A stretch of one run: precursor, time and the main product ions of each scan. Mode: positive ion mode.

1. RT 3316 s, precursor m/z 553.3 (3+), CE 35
peak_list <- data.frame(mz = c(690.3, 691.0, 632.0, 575.5, 542.0, 701.5, 533.6, 681.7, 538.4, 733.0, 425.8, 676.3, 451.3, 529.4),
  intensity = c(100.0, 74.5, 68.0, 62.8, 59.3, 52.9, 50.1, 41.7, 34.6, 34.2, 33.9, 33.7, 29.6, 25.2))

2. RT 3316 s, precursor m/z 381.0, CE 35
peak_list <- data.frame(mz = c(313.0, 312.0),
  intensity = c(100.0, 34.6))

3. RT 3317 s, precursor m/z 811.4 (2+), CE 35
peak_list <- data.frame(mz = c(737.0, 736.3, 680.1, 788.1, 666.1, 1164.5, 722.6, 1165.5, 681.0, 1221.5, 793.2, 1065.5, 1222.5, 1066.4),
  intensity = c(100.0, 90.5, 84.6, 29.9, 24.8, 24.3, 22.4, 16.7, 15.0, 12.5, 11.6, 11.3, 9.3, 8.0))

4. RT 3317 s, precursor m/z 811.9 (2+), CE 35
peak_list <- data.frame(mz = c(737.5, 736.8, 681.0, 680.3, 788.9, 1166.5, 794.2, 723.3, 667.0, 1165.5, 1164.5, 728.4, 1066.5, 666.2),
  intensity = c(100.0, 65.3, 45.5, 36.4, 27.8, 17.1, 16.8, 15.5, 13.1, 12.5, 10.5, 9.3, 8.3, 7.5))

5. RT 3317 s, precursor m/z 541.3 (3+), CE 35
peak_list <- data.frame(mz = c(736.4, 737.0, 491.3, 509.6, 679.9, 497.7, 525.7, 626.2, 582.7, 456.3),
  intensity = c(100.0, 38.8, 16.7, 13.9, 7.1, 5.1, 4.5, 3.0, 2.5, 2.2))

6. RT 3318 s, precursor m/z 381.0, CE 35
peak_list <- data.frame(mz = c(313.0, 312.0),
  intensity = c(100.0, 33.0))

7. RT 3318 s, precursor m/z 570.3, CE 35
peak_list <- data.frame(mz = c(541.5, 561.5, 539.6, 505.8, 491.9, 482.8, 449.0, 408.5, 548.3, 527.6, 506.4),
  intensity = c(100.0, 12.0, 5.6, 5.0, 4.7, 3.3, 2.9, 2.9, 2.2, 2.2, 2.1))

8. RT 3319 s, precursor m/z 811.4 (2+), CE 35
peak_list <- data.frame(mz = c(736.9, 680.2, 680.9, 1165.6, 788.3, 666.2, 722.8, 1164.6, 1066.5, 728.1, 1166.5, 1222.5, 793.6, 1065.5),
  intensity = c(100.0, 44.3, 16.0, 14.6, 13.6, 11.9, 11.8, 9.6, 7.3, 5.8, 5.4, 5.3, 4.7, 4.6))

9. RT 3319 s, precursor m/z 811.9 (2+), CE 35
peak_list <- data.frame(mz = c(737.4, 680.7, 736.7, 1166.6, 788.8, 1165.5, 794.1, 723.5, 666.3, 679.9, 681.5, 667.0, 789.5, 728.6),
  intensity = c(100.0, 50.0, 31.0, 17.4, 16.5, 11.5, 10.9, 10.8, 9.9, 9.9, 9.0, 8.8, 7.6, 7.2))

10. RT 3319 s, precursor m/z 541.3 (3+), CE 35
peak_list <- data.frame(mz = c(736.5, 491.3, 525.8, 737.5, 497.7, 482.1, 509.4, 680.4, 510.0, 626.3),
  intensity = c(100.0, 13.9, 5.7, 5.4, 4.1, 3.8, 3.5, 3.2, 2.9, 2.4))

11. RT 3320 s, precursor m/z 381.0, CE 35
peak_list <- data.frame(mz = c(313.0, 312.0),
  intensity = c(100.0, 32.1))

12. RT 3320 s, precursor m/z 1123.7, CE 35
peak_list <- data.frame(mz = c(1066.6, 1106.6, 1066.0, 995.5, 1038.5, 1096.6, 899.6, 1062.7),
  intensity = c(100.0, 30.1, 12.7, 7.8, 4.2, 4.0, 2.6, 2.5))

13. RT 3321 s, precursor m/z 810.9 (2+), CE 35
peak_list <- data.frame(mz = c(736.3, 680.0, 736.9, 1164.5, 788.1, 722.6, 1165.5, 793.2, 666.5, 1065.4, 1221.6, 665.8, 727.7, 1222.6),
  intensity = c(100.0, 99.3, 92.5, 35.7, 29.5, 25.8, 16.4, 15.6, 14.6, 14.2, 13.7, 10.9, 9.5, 8.8))

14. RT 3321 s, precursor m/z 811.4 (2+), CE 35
peak_list <- data.frame(mz = c(737.0, 680.2, 788.5, 1165.5, 736.3, 666.2, 681.1, 722.8, 793.6, 1164.5, 1222.5, 1066.4, 1166.6, 723.5),
  intensity = c(100.0, 48.4, 18.4, 16.1, 12.9, 11.0, 10.9, 9.8, 8.4, 7.8, 7.2, 6.5, 5.2, 4.5))

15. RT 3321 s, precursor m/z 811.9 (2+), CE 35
peak_list <- data.frame(mz = c(737.1, 680.9, 737.9, 680.2, 788.7, 666.7, 794.1, 1166.6, 789.4, 1165.6, 723.3, 1223.6, 728.3, 1066.7),
  intensity = c(100.0, 38.2, 18.4, 18.4, 16.8, 14.3, 12.8, 10.5, 10.4, 10.2, 9.9, 6.4, 5.8, 5.5))

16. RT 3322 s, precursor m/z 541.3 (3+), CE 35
peak_list <- data.frame(mz = c(736.5, 491.3, 509.6, 680.0, 737.5, 497.8, 525.8, 582.6),
  intensity = c(100.0, 11.3, 8.1, 5.7, 5.3, 4.7, 3.7, 2.2))

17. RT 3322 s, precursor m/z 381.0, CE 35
peak_list <- data.frame(mz = c(313.0, 312.0),
  intensity = c(100.0, 31.5))

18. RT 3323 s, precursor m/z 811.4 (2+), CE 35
peak_list <- data.frame(mz = c(736.6, 680.1, 788.1, 737.4, 722.7, 1164.5, 1165.6, 680.9, 666.5, 1065.5, 665.8, 1222.5, 794.0, 793.3),
  intensity = c(100.0, 54.9, 19.9, 18.8, 14.8, 14.8, 12.6, 12.0, 11.7, 7.6, 7.1, 6.1, 6.1, 4.9))

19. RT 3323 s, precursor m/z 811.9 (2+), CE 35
peak_list <- data.frame(mz = c(737.2, 680.9, 737.9, 1166.5, 680.2, 789.1, 666.7, 723.5, 1165.4, 794.1, 722.7, 1067.5, 1164.4, 1223.5),
  intensity = c(100.0, 37.0, 24.1, 19.7, 18.3, 17.0, 14.0, 13.5, 13.3, 13.2, 6.0, 5.9, 5.6, 5.3))

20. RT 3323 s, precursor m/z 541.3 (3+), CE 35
peak_list <- data.frame(mz = c(736.3, 737.0, 491.4, 525.6, 509.7, 680.1, 498.0, 482.1, 626.3, 456.2, 582.6, 808.5, 404.7, 510.4),
  intensity = c(100.0, 85.8, 17.8, 14.0, 13.4, 12.4, 7.5, 4.9, 3.8, 2.9, 2.2, 2.2, 2.2, 2.1))

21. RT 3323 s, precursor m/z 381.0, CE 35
peak_list <- data.frame(mz = c(313.0, 312.0),
  intensity = c(100.0, 40.4))

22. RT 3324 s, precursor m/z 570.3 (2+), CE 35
peak_list <- data.frame(mz = c(541.5, 561.5, 539.5, 506.0, 483.0, 491.8, 449.0, 492.4, 548.4),
  intensity = c(100.0, 12.5, 8.1, 7.7, 6.8, 4.1, 2.7, 2.2, 2.2))

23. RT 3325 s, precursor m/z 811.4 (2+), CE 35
peak_list <- data.frame(mz = c(736.8, 680.2, 737.4, 788.7, 681.0, 666.3, 1165.6, 722.8, 1222.5, 1164.5, 793.6, 1066.5, 723.5, 1166.6),
  intensity = c(100.0, 53.0, 31.2, 23.5, 21.7, 21.4, 19.7, 11.6, 9.7, 9.2, 7.6, 6.2, 6.0, 5.5))

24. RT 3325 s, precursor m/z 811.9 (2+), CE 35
peak_list <- data.frame(mz = c(737.4, 681.0, 736.7, 680.3, 788.9, 1166.5, 666.8, 1165.5, 723.6, 722.9, 794.5, 1223.6, 793.8, 1164.5),
  intensity = c(100.0, 36.4, 35.6, 32.8, 29.3, 15.1, 13.1, 13.0, 12.1, 7.6, 7.4, 7.3, 7.0, 6.2))

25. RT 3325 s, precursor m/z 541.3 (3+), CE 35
peak_list <- data.frame(mz = c(736.5, 491.3, 509.7, 679.9, 525.7, 497.7, 582.8, 626.3),
  intensity = c(100.0, 11.4, 8.7, 5.0, 3.7, 3.6, 3.3, 2.4))

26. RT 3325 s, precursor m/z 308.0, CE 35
peak_list <- data.frame(mz = c(280.1, 244.1, 266.0, 202.0, 245.2, 209.2, 208.2, 175.1, 180.2, 238.1, 216.0, 223.0),
  intensity = c(100.0, 90.0, 45.9, 27.7, 12.8, 8.3, 7.4, 6.7, 3.4, 2.8, 2.7, 2.1))

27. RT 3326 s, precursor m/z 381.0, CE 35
peak_list <- data.frame(mz = c(313.0, 312.0),
  intensity = c(100.0, 38.3))

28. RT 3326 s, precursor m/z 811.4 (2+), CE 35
peak_list <- data.frame(mz = c(737.1, 680.2, 736.4, 788.5, 722.7, 680.9, 1165.5, 666.2, 793.6, 1164.5, 1066.4, 1065.4, 1222.5, 1166.6),
  intensity = c(100.0, 53.6, 28.1, 23.7, 18.8, 18.7, 16.3, 13.3, 9.7, 9.3, 7.5, 7.2, 6.5, 5.9))

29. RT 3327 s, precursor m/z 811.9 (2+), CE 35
peak_list <- data.frame(mz = c(737.4, 680.6, 736.7, 788.8, 723.5, 1166.5, 666.9, 1165.5, 681.5, 1223.6, 666.2, 728.5, 789.5, 679.8),
  intensity = c(100.0, 53.9, 27.6, 17.5, 16.3, 15.1, 11.8, 10.0, 8.8, 8.6, 8.5, 7.3, 6.7, 6.6))

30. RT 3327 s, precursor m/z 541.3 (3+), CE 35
peak_list <- data.frame(mz = c(736.6, 737.5, 491.4, 509.5, 497.8, 525.6, 680.0, 533.8, 482.0, 405.0),
  intensity = c(100.0, 10.9, 9.4, 7.0, 6.0, 5.9, 5.8, 2.9, 2.6, 2.0))

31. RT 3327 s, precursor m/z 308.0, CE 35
peak_list <- data.frame(mz = c(280.0, 244.1, 266.1, 202.1, 245.2, 209.1, 175.1, 208.1, 180.2, 238.0, 216.1, 223.1),
  intensity = c(100.0, 96.5, 53.6, 31.2, 12.9, 11.2, 8.4, 8.1, 3.2, 2.8, 2.1, 2.0))

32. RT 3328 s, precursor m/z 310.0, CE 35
peak_list <- data.frame(mz = c(282.0, 246.1, 267.9, 244.1, 204.1, 202.1, 247.1, 245.1, 177.1, 209.1, 208.1, 210.2, 240.0, 175.2),
  intensity = c(100.0, 60.8, 52.1, 31.3, 19.6, 10.6, 8.4, 7.8, 6.8, 6.8, 6.6, 3.9, 3.2, 2.9))

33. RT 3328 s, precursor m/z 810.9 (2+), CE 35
peak_list <- data.frame(mz = c(736.5, 680.0, 1164.6, 722.6, 793.0, 788.4, 1165.6, 665.8, 787.8, 1221.5, 737.4, 1065.5, 666.5, 680.8),
  intensity = c(100.0, 47.3, 20.3, 14.4, 10.9, 10.9, 10.8, 10.4, 9.8, 9.4, 8.2, 8.0, 7.3, 6.4))

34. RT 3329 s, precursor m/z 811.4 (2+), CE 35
peak_list <- data.frame(mz = c(736.6, 680.1, 788.1, 1164.5, 737.5, 722.6, 1165.5, 666.6, 680.9, 793.1, 1065.5, 665.8, 1221.5, 1222.6),
  intensity = c(100.0, 49.6, 17.2, 15.5, 14.7, 12.0, 10.2, 8.4, 8.2, 7.9, 7.5, 6.4, 5.9, 4.7))

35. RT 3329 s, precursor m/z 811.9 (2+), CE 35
peak_list <- data.frame(mz = c(737.5, 736.8, 680.9, 680.1, 789.1, 1166.6, 794.1, 666.9, 1165.6, 723.5, 1067.5, 728.6, 1223.6, 666.2),
  intensity = c(100.0, 53.4, 50.8, 27.4, 26.4, 18.6, 15.9, 14.7, 14.1, 13.2, 7.5, 7.4, 7.2, 6.7))

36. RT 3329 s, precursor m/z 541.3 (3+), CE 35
peak_list <- data.frame(mz = c(736.5, 491.3, 509.7, 679.7, 525.6, 497.7, 680.5, 498.3, 626.2),
  intensity = c(100.0, 10.0, 9.3, 4.5, 3.7, 3.4, 2.6, 2.6, 2.1))

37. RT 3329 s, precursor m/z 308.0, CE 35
peak_list <- data.frame(mz = c(280.0, 244.1, 266.0, 202.1, 245.1, 175.1, 209.1, 208.1, 216.0, 223.1, 180.2, 238.1),
  intensity = c(100.0, 93.3, 52.9, 25.6, 14.0, 8.5, 8.0, 7.4, 2.8, 2.7, 2.5, 2.5))

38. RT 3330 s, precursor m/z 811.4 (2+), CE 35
peak_list <- data.frame(mz = c(737.0, 736.3, 680.5, 679.9, 788.1, 1164.5, 722.7, 1165.6, 666.1, 793.2, 1065.4, 1221.5, 788.9, 1222.5),
  intensity = c(100.0, 74.6, 50.3, 38.7, 26.5, 25.2, 23.2, 18.0, 16.7, 13.1, 10.3, 8.9, 8.8, 8.5))

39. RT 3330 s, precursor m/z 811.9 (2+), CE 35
peak_list <- data.frame(mz = c(737.4, 680.7, 736.7, 788.9, 723.4, 1166.5, 667.0, 1165.6, 681.4, 679.8, 666.2, 1223.5, 1066.6, 794.4),
  intensity = c(100.0, 60.3, 32.3, 27.1, 17.0, 14.9, 10.6, 10.4, 9.8, 9.6, 8.8, 7.2, 7.1, 6.5))

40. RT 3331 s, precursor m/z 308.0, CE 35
peak_list <- data.frame(mz = c(280.0, 244.1, 266.0, 202.0, 245.2, 175.0, 209.1, 208.1, 180.1, 216.2, 223.0, 238.0),
  intensity = c(100.0, 89.4, 49.5, 27.9, 12.2, 9.3, 9.0, 6.8, 3.8, 3.2, 2.7, 2.3))

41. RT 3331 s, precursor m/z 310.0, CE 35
peak_list <- data.frame(mz = c(282.0, 246.0, 268.0, 244.0, 204.2, 245.2, 202.1, 247.1, 177.1, 209.1, 208.1, 210.2, 240.0, 175.1),
  intensity = c(100.0, 55.6, 51.4, 29.3, 15.9, 9.5, 9.1, 8.9, 6.0, 5.9, 4.9, 3.3, 2.6, 2.6))

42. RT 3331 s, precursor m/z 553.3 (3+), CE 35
peak_list <- data.frame(mz = c(690.4, 632.0, 575.2, 533.6, 541.7, 733.3, 821.0, 505.0, 519.9, 621.7, 451.3, 529.3, 701.4, 676.1),
  intensity = c(100.0, 67.4, 48.5, 45.7, 44.0, 36.7, 35.6, 30.3, 30.1, 28.4, 27.6, 27.5, 26.4, 25.2))

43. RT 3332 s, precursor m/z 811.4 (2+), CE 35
peak_list <- data.frame(mz = c(736.7, 680.2, 737.5, 1165.5, 788.3, 681.0, 666.5, 722.8, 1164.6, 793.6, 1222.6, 1066.4, 789.0, 1065.5),
  intensity = c(100.0, 53.4, 32.4, 20.5, 18.1, 17.5, 15.4, 12.0, 10.9, 10.4, 9.1, 7.9, 7.6, 6.3))

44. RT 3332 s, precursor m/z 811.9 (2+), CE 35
peak_list <- data.frame(mz = c(737.5, 680.9, 736.7, 788.8, 680.2, 1166.5, 723.5, 794.2, 1165.5, 666.3, 667.0, 1223.6, 1222.7, 728.5),
  intensity = c(100.0, 54.1, 44.5, 24.2, 23.5, 15.9, 15.8, 14.3, 11.6, 9.5, 9.4, 8.3, 7.1, 6.8))

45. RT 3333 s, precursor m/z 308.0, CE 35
peak_list <- data.frame(mz = c(280.0, 244.1, 266.0, 202.0, 245.2, 208.1, 209.2, 175.1, 238.0, 180.1, 216.2),
  intensity = c(100.0, 88.9, 44.0, 25.1, 10.5, 8.6, 8.6, 7.2, 3.3, 3.1, 2.2))

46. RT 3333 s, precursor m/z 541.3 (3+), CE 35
peak_list <- data.frame(mz = c(736.5, 491.3, 509.7, 680.1, 525.5, 497.9, 582.7, 737.3),
  intensity = c(100.0, 14.3, 9.3, 6.8, 6.0, 5.0, 2.6, 2.4))

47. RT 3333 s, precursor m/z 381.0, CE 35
peak_list <- data.frame(mz = c(313.0, 312.0),
  intensity = c(100.0, 29.4))

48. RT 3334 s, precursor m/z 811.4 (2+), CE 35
peak_list <- data.frame(mz = c(736.7, 680.2, 737.5, 680.9, 666.4, 722.9, 1165.5, 788.4, 794.0, 1166.5, 1164.6, 1222.4, 1066.5, 789.0),
  intensity = c(100.0, 43.8, 31.2, 23.8, 18.2, 15.9, 15.2, 14.1, 9.1, 8.9, 7.3, 7.0, 6.7, 5.8))

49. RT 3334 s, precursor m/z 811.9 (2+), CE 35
peak_list <- data.frame(mz = c(737.4, 680.7, 736.7, 788.8, 723.4, 667.0, 1166.6, 680.0, 681.3, 666.2, 794.3, 1165.6, 1164.7, 789.5),
  intensity = c(100.0, 40.8, 29.5, 19.0, 14.3, 14.0, 13.0, 12.0, 9.5, 8.5, 7.6, 7.3, 6.9, 6.5))

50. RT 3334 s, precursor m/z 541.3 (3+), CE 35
peak_list <- data.frame(mz = c(736.6, 509.8, 491.4, 737.4, 680.2, 525.5, 582.8, 498.1, 456.2, 453.8),
  intensity = c(100.0, 11.9, 11.1, 9.5, 7.0, 5.1, 4.7, 2.6, 2.5, 2.0))

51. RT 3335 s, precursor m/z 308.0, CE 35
peak_list <- data.frame(mz = c(280.0, 244.0, 265.9, 202.0, 245.1, 209.2, 175.0, 208.1, 238.0, 216.0, 180.2, 223.1),
  intensity = c(100.0, 98.8, 48.7, 27.1, 12.3, 9.1, 8.5, 7.7, 5.2, 3.1, 3.0, 2.2))

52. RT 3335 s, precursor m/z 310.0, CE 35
peak_list <- data.frame(mz = c(282.0, 246.1, 268.0, 244.1, 204.0, 202.1, 245.2, 247.1, 209.2, 177.1, 208.1, 210.3, 240.1, 175.2),
  intensity = c(100.0, 56.7, 47.9, 27.8, 20.5, 10.8, 9.7, 9.0, 5.6, 5.5, 4.2, 3.2, 2.8, 2.7))

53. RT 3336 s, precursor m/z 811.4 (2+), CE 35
peak_list <- data.frame(mz = c(736.7, 737.5, 680.2, 788.5, 1165.5, 681.0, 666.3, 1222.5, 793.8, 722.8, 1166.6, 1164.6, 1066.5, 1065.4),
  intensity = c(100.0, 56.2, 55.2, 23.1, 19.3, 18.8, 18.1, 13.3, 12.4, 12.1, 9.0, 8.9, 7.4, 6.2))

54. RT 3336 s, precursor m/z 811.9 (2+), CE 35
peak_list <- data.frame(mz = c(737.2, 680.5, 737.9, 723.6, 788.9, 1166.5, 1165.5, 793.7, 666.8, 681.3, 666.1, 794.4, 1066.4, 1164.5),
  intensity = c(100.0, 54.1, 23.9, 18.6, 16.2, 15.7, 8.3, 8.1, 7.7, 7.5, 7.2, 6.4, 6.1, 5.7))

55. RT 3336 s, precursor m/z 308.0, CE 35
peak_list <- data.frame(mz = c(280.0, 244.1, 265.9, 202.1, 245.1, 175.1, 209.1, 208.1, 180.1, 238.0, 216.2),
  intensity = c(100.0, 84.9, 45.8, 28.5, 11.8, 10.8, 6.9, 5.7, 2.9, 2.6, 2.5))

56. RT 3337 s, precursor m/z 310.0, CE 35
peak_list <- data.frame(mz = c(282.0, 246.0, 267.9, 244.0, 204.1, 245.2, 202.1, 247.1, 209.2, 177.0, 208.1, 210.3, 240.0, 175.1),
  intensity = c(100.0, 54.4, 45.6, 31.2, 17.8, 10.1, 8.7, 6.7, 5.5, 4.9, 4.5, 3.1, 2.8, 2.6))

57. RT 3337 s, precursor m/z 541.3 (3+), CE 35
peak_list <- data.frame(mz = c(736.3, 736.9, 491.5, 509.6, 525.7, 680.1, 497.9, 626.3, 404.9, 582.8, 482.1, 727.8),
  intensity = c(100.0, 64.4, 21.9, 16.7, 8.3, 6.5, 6.3, 3.3, 3.3, 2.5, 2.5, 2.2))

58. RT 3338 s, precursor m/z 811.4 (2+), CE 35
peak_list <- data.frame(mz = c(736.9, 680.2, 1165.6, 788.3, 680.9, 666.3, 722.8, 1066.5, 793.6, 1222.6, 1164.5, 789.0, 728.0, 667.0),
  intensity = c(100.0, 39.3, 16.6, 12.4, 12.3, 11.9, 9.1, 8.5, 7.9, 7.9, 6.8, 5.7, 4.5, 4.3))

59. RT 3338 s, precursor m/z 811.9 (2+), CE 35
peak_list <- data.frame(mz = c(737.5, 736.8, 680.7, 788.8, 1166.5, 723.1, 1165.5, 794.1, 666.9, 680.0, 681.4, 666.1, 1223.5, 728.5),
  intensity = c(100.0, 56.0, 54.2, 23.2, 20.3, 19.7, 16.7, 14.9, 14.6, 13.2, 10.1, 8.4, 7.1, 7.1))

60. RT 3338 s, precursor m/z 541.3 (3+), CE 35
peak_list <- data.frame(mz = c(736.3, 736.9, 491.5, 509.7, 497.8, 680.1, 626.2, 481.9, 510.4, 456.3, 582.8, 808.4, 737.8, 525.6),
  intensity = c(100.0, 93.3, 22.4, 12.2, 10.1, 9.8, 4.7, 4.2, 3.6, 3.2, 2.8, 2.6, 2.5, 2.2))

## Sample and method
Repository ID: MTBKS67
